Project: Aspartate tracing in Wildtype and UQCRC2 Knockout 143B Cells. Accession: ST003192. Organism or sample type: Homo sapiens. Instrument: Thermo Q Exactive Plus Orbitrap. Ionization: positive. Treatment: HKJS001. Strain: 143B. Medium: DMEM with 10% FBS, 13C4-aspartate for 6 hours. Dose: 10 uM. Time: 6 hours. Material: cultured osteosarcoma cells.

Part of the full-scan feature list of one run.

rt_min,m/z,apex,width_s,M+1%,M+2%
0.15,209.107,2.2e5,6,-,-
0.15,231.149,2.1e5,7,17,-
0.15,208.181,1.5e5,6,-,-
0.15,105.954,8.5e4,13,-,-
0.15,215.165,7.0e4,13,-,-
0.15,528.410,4.0e4,7,-,-
0.15,199.177,3.8e4,22,-,-
0.15,134.096,3.8e4,16,-,-
0.15,257.173,3.8e4,12,-,-
0.15,220.169,3.6e4,29,-,-
0.15,424.363,3.0e4,19,-,-
0.17,171.157,5.3e4,10,-,-
0.17,195.088,3.2e4,25,-,-
0.17,173.128,3.0e4,10,-,-
0.22,290.074,9.6e4,15,-,-
0.24,167.118,3.6e4,10,-,-
0.27,215.150,1.3e5,23,-,-
0.27,230.248,4.7e4,23,-,-
0.27,74.102,4.5e4,20,-,-
0.27,130.065,4.5e4,22,-,-
0.27,760.461,4.0e4,66,-,-
0.27,270.214,3.7e4,12,-,-
0.27,185.082,3.6e4,26,-,-
0.27,123.092,3.5e4,13,-,-
0.27,193.159,3.0e4,7,-,-
0.27,226.216,3.0e4,22,-,-
0.29,394.189,3.8e4,28,-,-
0.32,184.133,3.6e4,15,-,-
0.32,267.144,3.3e4,15,-,-
0.32,332.185,3.1e4,7,-,-
0.32,209.154,2.8e4,12,-,-
0.34,709.513,3.5e4,22,-,-
0.37,206.154,4.4e4,42,-,-
0.37,165.091,2.4e4,12,-,-
0.39,565.352,4.0e4,10,-,-
0.39,125.096,4.0e4,12,-,-
0.39,125.082,3.6e4,15,-,-
0.39,848.767,3.2e4,35,-,-
0.41,822.751,4.6e4,64,-,-
0.44,148.112,3.5e4,32,-,-
0.44,298.186,3.3e4,15,-,-
0.46,295.226,3.6e4,22,-,-
0.46,117.960,3.4e4,20,-,-
0.46,110.097,3.1e4,19,-,-
0.46,838.783,2.5e4,10,-,-
0.49,304.190,4.0e4,66,-,-
0.49,122.071,3.3e4,13,-,-
0.49,173.201,3.3e4,7,-,-
0.51,560.470,4.3e4,67,-,-
0.51,212.108,2.9e4,19,-,-
0.51,851.786,2.7e4,13,-,-
0.51,319.284,2.5e4,15,-,-
0.54,123.117,3.9e4,25,-,-
0.54,151.075,3.7e4,25,-,-
0.54,316.284,3.6e4,44,-,-
0.54,176.107,2.7e4,10,-,-
0.56,206.190,3.6e4,50,-,-
0.56,364.342,3.2e4,12,-,-
0.58,88.078,1.2e5,7,-,-
0.58,300.217,3.7e4,25,-,-
0.58,878.812,3.5e4,9,-,-
0.58,126.066,3.3e4,31,-,-
0.63,115.054,3.8e4,70,-,-
0.63,157.097,2.9e4,25,-,-
0.63,165.091,2.7e4,7,-,-
0.66,193.002,5.3e4,50,-,-
0.66,114.055,4.2e4,70,-,-
0.66,284.294,4.1e4,57,-,-
0.66,139.086,3.4e4,39,-,-
0.68,270.214,4.4e4,48,-,-
0.68,73.029,4.2e4,64,-,-
0.68,173.155,4.1e4,44,-,-
0.68,137.025,3.9e4,54,-,-
0.68,251.070,3.4e4,35,-,-
0.71,165.991,5.3e4,71,-,-
0.71,125.082,3.6e4,15,-,-
0.71,572.435,3.0e4,22,-,-
0.71,214.253,3.0e4,38,-,-
0.71,178.159,2.8e4,12,-,-
0.73,659.480,3.8e4,16,-,-
0.73,201.123,3.4e4,20,-,-
0.73,201.105,3.1e4,13,-,-
0.73,759.220,3.1e4,29,-,-
0.75,99.056,4.1e4,70,-,-
0.75,134.060,4.0e4,50,-,-
0.75,282.279,3.6e4,12,-,-
0.75,212.164,3.3e4,10,-,-
0.75,264.195,3.3e4,23,-,-
0.75,902.814,2.8e4,12,-,-
0.75,304.175,2.8e4,9,-,-
0.78,290.074,9.9e4,20,-,-
0.78,207.017,8.8e4,70,-,-
0.78,241.170,5.2e4,10,-,-
0.78,169.170,5.0e4,25,-,-
0.78,216.152,4.7e4,22,-,-
0.78,235.205,4.0e4,50,-,-
0.78,198.196,3.9e4,23,-,-
0.78,130.065,3.9e4,13,-,-
0.78,185.128,3.8e4,42,-,-
0.78,484.384,2.8e4,36,-,-
0.80,182.117,4.3e4,70,-,-
0.80,565.352,4.1e4,22,-,-
0.80,212.081,3.6e4,70,-,-
0.80,209.013,2.9e4,12,-,-
0.80,212.108,2.3e4,10,-,-
0.83,210.028,3.7e4,76,-,-
0.83,158.082,3.7e4,25,-,-
0.83,195.088,3.5e4,19,-,-
0.85,162.091,3.3e4,23,-,-
0.85,198.149,3.1e4,15,-,-
0.88,637.467,4.5e4,23,-,-
0.88,168.102,4.5e4,39,-,-
0.88,141.983,4.4e4,76,-,-
0.88,332.185,3.7e4,41,-,-
0.88,132.065,3.6e4,47,-,-
0.88,224.044,3.5e4,6,-,-
0.88,304.299,3.5e4,36,-,-
0.88,364.226,3.0e4,36,-,-
0.90,120.066,4.7e4,34,-,-
0.90,440.357,3.2e4,34,-,-
0.93,147.055,4.7e4,71,-,-
0.93,159.157,3.8e4,45,-,-
0.93,117.960,3.5e4,32,-,-
0.93,304.175,3.4e4,25,-,-
0.93,121.101,3.4e4,9,-,-
0.93,168.123,3.3e4,45,-,-
0.93,129.066,3.3e4,15,-,-
0.93,227.127,3.2e4,19,-,-
0.95,249.185,3.3e4,61,-,-
0.97,130.164,4.7e4,7,-,-
0.97,214.180,3.1e4,39,-,-
1.00,423.182,4.9e4,67,-,-
1.00,235.080,4.1e4,61,-,-
1.00,611.183,3.9e4,54,-,-
1.00,223.169,3.6e4,60,-,-
1.00,151.075,3.6e4,23,-,-
1.00,146.154,3.6e4,9,-,-
1.00,149.013,3.5e4,35,-,-
1.00,206.117,3.5e4,19,-,-
1.00,134.071,3.1e4,32,-,-
1.00,132.081,3.1e4,16,-,-
1.02,892.539,3.0e4,22,-,-
1.02,134.096,2.5e4,16,-,-
1.02,201.105,2.5e4,13,-,-
1.05,166.097,4.5e4,47,-,-
1.05,220.133,4.4e4,61,-,-
1.05,124.039,4.1e4,67,-,-
1.05,195.138,4.0e4,53,-,-
1.05,107.086,3.7e4,53,-,-
1.05,716.435,3.5e4,34,-,-
1.05,102.055,3.5e4,22,-,-
1.05,95.049,3.4e4,22,-,-
1.05,104.037,3.4e4,16,-,-
1.05,125.096,3.3e4,47,-,-
1.07,672.409,3.4e4,32,-,-
1.07,237.196,2.6e4,6,-,-
1.10,185.082,4.1e4,25,-,-
1.10,316.284,3.8e4,23,-,-
1.10,128.954,3.7e4,35,-,-
1.10,90.055,3.3e4,31,-,-
1.10,240.180,3.1e4,10,-,-
1.10,236.164,2.8e4,7,-,-
1.10,167.118,2.8e4,16,-,-
1.10,123.092,2.2e4,13,-,-
1.12,116.062,5.5e4,66,-,-
1.12,90.018,3.3e4,64,-,-
1.12,98.072,2.8e4,10,-,-
1.14,528.410,4.3e4,10,-,-
1.14,848.513,4.1e4,23,-,-
1.14,260.193,4.0e4,44,-,-
1.14,106.086,3.2e4,12,-,-
1.14,98.060,3.1e4,7,-,-
1.14,193.159,3.0e4,16,-,-
1.14,660.486,2.9e4,16,-,-
1.17,114.066,4.4e4,61,-,-
1.17,193.143,2.8e4,18,-,-
1.17,183.070,2.6e4,20,-,-
1.17,76.076,2.6e4,12,-,-
1.19,74.095,6.4e4,35,-,-
1.19,137.096,4.0e4,58,-,-
1.19,209.013,3.1e4,19,-,-
1.19,186.149,3.1e4,23,-,-
1.19,264.085,2.4e4,13,-,-
1.22,213.123,4.5e4,66,-,-
1.22,295.226,4.2e4,12,-,-
1.22,521.326,4.2e4,57,-,-
1.22,82.014,3.9e4,13,-,-
1.22,212.164,3.5e4,22,-,-
1.22,364.226,3.3e4,18,-,-
1.22,184.133,3.0e4,36,-,-
1.22,82.066,2.7e4,10,-,-
1.24,565.353,5.5e4,19,-,-
1.24,251.185,4.8e4,61,-,-
1.24,759.221,3.0e4,10,-,-
1.24,452.279,3.0e4,18,-,-
1.24,230.248,2.9e4,9,-,-
1.27,250.051,1.8e5,71,-,-
1.27,149.096,5.5e4,73,-,-
1.27,445.164,5.4e4,60,-,-
1.27,130.154,4.9e4,20,-,-
1.27,256.175,4.0e4,10,-,-
1.27,148.097,3.4e4,19,-,-
1.27,222.185,3.3e4,9,-,-
1.27,268.139,3.3e4,15,-,-
1.27,168.123,3.0e4,12,-,-
1.27,157.097,2.9e4,20,-,-
1.27,364.341,2.7e4,22,-,-
1.29,105.954,5.1e4,23,-,-
1.29,476.306,4.6e4,50,-,-
1.29,183.101,4.5e4,69,-,-
1.29,165.102,3.8e4,29,-,-
1.29,211.126,3.4e4,15,-,-
1.29,192.175,3.2e4,19,-,-
1.29,206.154,3.1e4,18,-,-
1.29,144.065,2.9e4,20,-,-
1.29,402.321,2.6e4,20,-,-
1.31,208.133,5.0e4,55,-,-
1.31,202.122,3.4e4,16,-,-
1.31,169.170,3.4e4,12,-,-
1.31,458.383,3.4e4,44,-,-
1.31,284.206,3.3e4,12,-,-
1.31,384.221,3.1e4,9,-,-
1.31,242.174,2.8e4,15,-,-
1.34,101.108,1.8e5,13,-,-
1.34,170.165,1.7e5,16,-,-
1.34,198.106,1.5e5,7,-,-
1.34,231.149,1.0e5,7,-,-
1.34,408.243,6.5e4,15,-,-
1.34,147.092,6.3e4,12,-,-
1.34,87.100,6.1e4,10,-,-
1.34,88.079,4.9e4,9,-,-
1.34,340.196,3.6e4,9,-,-
1.36,274.216,3.9e4,35,-,-
1.41,577.518,2.1e5,7,44,-
1.41,887.563,2.0e5,7,-,-
1.41,339.289,1.9e5,7,-,-
1.41,313.273,1.7e5,7,-,-
1.41,788.545,1.6e5,10,-,-
1.41,762.529,1.5e5,9,53,110
1.41,603.534,1.4e5,7,-,-
1.41,599.503,1.3e5,7,-,-
1.41,885.547,1.1e5,6,-,-
1.41,812.544,1.0e5,7,-,-
1.41,605.549,7.8e4,6,-,-
1.41,130.154,6.5e4,54,-,-
1.44,431.384,2.3e5,10,-,-
1.44,902.574,2.2e5,7,-,-
1.44,836.544,2.2e5,7,61,-
1.44,680.479,2.2e5,10,38,-
1.44,702.212,2.0e5,10,52,38
1.44,790.567,1.9e5,16,-,-
1.44,81.394,1.7e5,4,-,-
1.44,840.573,1.6e5,9,-,-
1.44,84.285,1.5e5,4,-,-
1.44,487.297,1.3e5,7,-,-
1.44,445.119,1.2e5,10,-,-
1.46,223.063,2.4e5,12,-,-
1.46,628.193,2.3e5,9,-,-
1.46,350.206,2.3e5,9,-,-
1.46,778.536,2.2e5,9,47,-
1.46,84.620,2.0e5,6,-,-
1.46,882.598,1.9e5,10,54,-
1.46,878.569,1.9e5,9,-,-
1.46,554.175,1.9e5,10,45,-
1.46,369.351,1.8e5,14,-,-
1.46,150.027,1.8e5,13,-,-
1.46,89.618,1.6e5,10,-,-
1.46,297.082,1.6e5,13,-,-
1.46,629.194,1.5e5,9,64,-
1.46,355.069,1.5e5,12,-,-
1.46,742.536,1.3e5,14,-,-
1.46,828.552,1.2e5,7,-,-
1.46,149.045,1.2e5,10,-,-
1.46,464.373,1.1e5,6,-,-
1.46,434.780,1.0e5,7,-,-
1.46,776.231,1.0e5,9,-,-
1.46,531.407,1.0e5,7,-,-
1.46,92.509,9.9e4,12,-,-
1.46,852.553,8.7e4,6,-,-
1.46,463.130,8.1e4,9,-,-
1.46,281.051,7.6e4,9,-,-
1.46,615.454,7.4e4,9,-,-
1.46,774.540,7.1e4,10,-,-
1.46,722.509,7.0e4,7,-,-
1.46,198.185,6.4e4,17,-,-
1.48,884.614,1.5e5,12,55,-
1.48,764.557,1.4e5,10,-,-
1.48,822.598,1.3e5,13,-,-
1.48,692.522,1.3e5,13,53,-
1.48,728.522,1.0e5,10,-,-
1.48,664.527,9.9e4,12,-,-
1.48,87.063,9.7e4,13,-,-
1.48,850.250,8.6e4,9,-,-
1.48,818.567,7.6e4,7,-,-
1.48,89.730,7.4e4,9,-,-
1.51,89.842,2.3e5,13,-,-
1.51,778.573,2.1e5,19,64,-
1.51,84.508,1.8e5,10,-,-
1.51,675.542,1.6e5,19,-,-
1.51,87.511,1.6e5,7,-,-
1.51,820.582,1.5e5,10,-,-
1.51,89.954,1.1e5,12,-,-
1.51,716.522,1.0e5,16,-,-
1.51,886.629,9.3e4,13,-,-
1.51,92.733,8.1e4,10,-,-
1.51,740.556,8.1e4,7,-,-
1.51,806.600,7.5e4,9,-,-
1.51,505.411,7.4e4,19,-,-
1.51,816.587,6.6e4,9,-,-
1.51,157.133,6.4e4,81,-,-
1.51,738.542,6.3e4,10,-,-
1.53,678.506,2.4e5,14,45,-
1.53,742.573,2.3e5,16,-,-
1.53,776.556,2.0e5,17,52,-
1.53,780.588,1.8e5,22,-,-
1.53,87.176,1.8e5,14,-,-
1.53,81.506,1.5e5,14,-,-
1.53,84.396,1.2e5,14,-,-
1.53,322.193,1.1e5,19,-,-
1.53,358.367,1.1e5,33,-,-
1.53,888.643,8.9e4,12,-,-
1.53,87.287,8.7e4,13,-,-
1.53,85.398,7.0e4,12,-,-
1.53,78.615,6.1e4,7,-,-
1.56,449.348,2.2e5,25,34,-
1.56,90.066,1.5e5,16,-,-
1.56,78.504,1.5e5,16,-,-
1.56,824.614,1.3e5,12,-,-
1.56,525.374,8.2e4,32,-,-
1.56,890.660,7.9e4,16,-,-
1.56,823.602,7.6e4,13,-,-
1.56,729.589,7.1e4,10,-,-
1.56,90.178,7.0e4,12,-,-
1.58,716.557,2.4e5,17,55,-
1.58,798.597,1.8e5,19,-,-
1.58,689.558,1.4e5,14,-,-
1.58,733.589,7.6e4,19,-,-
1.58,209.153,6.1e4,6,-,-
1.60,690.541,1.7e5,17,47,-
1.60,87.511,1.7e5,14,-,-
1.60,78.174,1.3e5,22,-,-
1.60,171.145,1.1e5,33,-,-
1.60,743.576,1.0e5,22,-,-
1.60,84.732,1.0e5,17,-,-
1.60,781.592,9.8e4,22,-,-
1.60,82.952,8.3e4,17,-,-
1.60,88.112,7.1e4,273,-,-
1.60,78.286,6.1e4,7,-,-
1.60,389.345,5.8e4,12,-,-
1.63,81.618,2.2e5,20,-,-
1.63,800.614,1.9e5,26,67,-
1.63,81.730,9.6e4,19,-,-
1.63,125.000,8.4e4,23,-,-
1.63,190.144,8.1e4,16,-,-
1.63,485.358,7.6e4,16,-,-
1.63,717.590,7.3e4,13,-,-
1.63,340.393,6.1e4,12,-,-
1.65,343.198,1.2e5,25,-,-
1.65,287.148,1.1e5,14,-,-
1.65,799.601,8.5e4,14,-,-
1.65,783.605,6.7e4,16,-,-
1.65,474.233,5.7e4,12,-,-
1.65,83.067,5.7e4,14,-,-
1.65,170.117,5.4e4,10,-,-
1.65,305.178,5.4e4,10,-,-
1.68,243.684,2.1e5,26,-,-
1.68,824.650,2.0e5,25,-,-
1.68,731.605,1.6e5,20,-,-
1.68,840.642,1.4e5,25,-,-
1.68,348.201,1.3e5,22,-,-
1.68,866.660,1.2e5,26,43,-
1.68,87.623,8.6e4,28,-,-
1.68,544.340,7.2e4,16,-,-
1.68,295.226,7.0e4,19,-,-
1.68,139.988,5.0e4,12,-,-
1.70,522.355,2.2e5,28,-,-
1.70,760.612,1.9e5,14,-,-
1.70,732.585,1.5e5,27,-,-
1.70,82.956,1.2e5,25,-,-
1.70,258.196,1.1e5,39,-,-
1.70,87.735,4.9e4,7,-,-
1.72,785.649,1.3e5,19,-,-
1.72,787.663,1.2e5,35,-,-
1.72,799.636,7.6e4,19,-,-
1.72,267.195,7.3e4,22,-,-
1.72,799.668,5.9e4,25,-,-
1.75,332.207,1.4e5,26,-,-
1.75,776.607,1.1e5,23,-,-
1.75,825.653,1.1e5,23,-,-
1.75,359.164,9.9e4,13,-,-
1.75,206.067,6.8e4,374,-,-
1.75,150.091,5.7e4,14,-,-
1.75,802.627,5.5e4,23,-,-
1.77,816.642,1.1e5,39,-,-
1.77,159.065,1.0e5,12,-,-
1.77,105.045,6.4e4,279,-,-
1.77,429.278,6.4e4,16,-,-
1.77,523.358,6.1e4,27,-,-
1.77,734.599,6.1e4,19,-,-
1.80,811.665,2.3e5,30,48,-
